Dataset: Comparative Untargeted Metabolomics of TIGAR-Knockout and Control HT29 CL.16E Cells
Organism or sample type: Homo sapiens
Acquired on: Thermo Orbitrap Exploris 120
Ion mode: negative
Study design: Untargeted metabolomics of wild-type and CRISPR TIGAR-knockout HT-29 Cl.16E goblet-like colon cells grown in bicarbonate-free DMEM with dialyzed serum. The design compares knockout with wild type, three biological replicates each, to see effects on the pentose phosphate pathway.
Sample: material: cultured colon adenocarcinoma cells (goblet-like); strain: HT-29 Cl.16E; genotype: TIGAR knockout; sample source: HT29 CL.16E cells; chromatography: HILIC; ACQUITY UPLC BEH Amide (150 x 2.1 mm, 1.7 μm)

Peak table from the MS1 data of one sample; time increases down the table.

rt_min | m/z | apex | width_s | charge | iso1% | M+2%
5.97 | 723.9116 | 7.7e5 | 8 | 1 | 29 | 23
5.97 | 625.9345 | 5.4e6 | 8 | 1 | 23 | 14
5.97 | 394.9004 | 8.8e5 | 6 | - | - | -
5.98 | 410.9135 | 2.6e6 | 6 | - | - | -
5.98 | 528.4585 | 2.4e6 | 7 | - | - | -
5.98 | 580.5431 | 1.2e6 | 3 | - | - | -
5.99 | 392.9029 | 5.7e6 | 7 | 1 | 15 | -
5.99 | 545.9684 | 4.1e6 | 7 | 1 | 23 | -
5.99 | 263.9764 | 3.7e6 | 7 | 2 | 22 | -
5.99 | 598.5098 | 1.2e6 | 2 | 2 | 37 | -
5.99 | 296.0635 | 9.5e5 | 3 | - | - | -
5.99 | 334.0263 | 8.9e5 | 3 | - | - | -
5.99 | 598.0110 | 8.7e5 | 3 | 1 | 51 | -
5.99 | 280.9494 | 5.7e5 | 5 | - | - | -
5.99 | 925.1172 | 5.0e5 | 3 | 2 | 115 | -
5.99 | 333.0287 | 1.8e6 | 3 | 2 | 25 | -
5.99 | 824.5501 | 5.4e5 | 4 | - | - | -
5.99 | 361.9956 | 4.6e5 | 2 | - | - | -
6.00 | 264.4740 | 3.1e6 | 7 | - | - | -
6.00 | 618.5396 | 1.9e6 | 4 | 2 | 47 | -
6.00 | 577.5401 | 1.2e6 | 3 | 2 | 42 | -
6.00 | 633.1134 | 1.0e6 | 2 | 1 | 34 | 23
6.00 | 89.0244 | 9.5e5 | 34 | - | - | -
6.00 | 254.0783 | 7.6e5 | 3 | - | - | -
6.00 | 671.0559 | 6.0e5 | 3 | 1 | 36 | 36
6.00 | 271.4641 | 4.7e5 | 4 | - | - | -
6.00 | 304.0610 | 4.5e6 | 4 | - | - | -
6.00 | 272.0888 | 4.2e6 | 3 | 1 | 12 | -
6.00 | 633.1269 | 3.9e6 | 4 | 1 | 26 | -
6.00 | 306.0666 | 3.3e6 | 3 | 2 | 33 | -
6.00 | 112.0516 | 3.2e6 | 1 | - | - | -
6.00 | 306.0766 | 2.8e6 | 4 | - | - | -
6.00 | 164.9550 | 2.7e6 | 5 | - | - | -
6.00 | 823.0492 | 2.5e6 | 3 | 2 | 56 | -
6.00 | 338.0488 | 2.0e6 | 3 | 1 | 12 | 12
6.00 | 875.6272 | 1.7e6 | 2 | 2 | 93 | -
6.00 | 649.0902 | 1.4e6 | 3 | 1 | 26 | 11
6.00 | 128.0353 | 1.0e6 | 4 | - | - | -
6.00 | 864.6425 | 9.8e5 | 3 | 2 | 107 | -
6.00 | 924.6158 | 6.1e5 | 3 | - | - | -
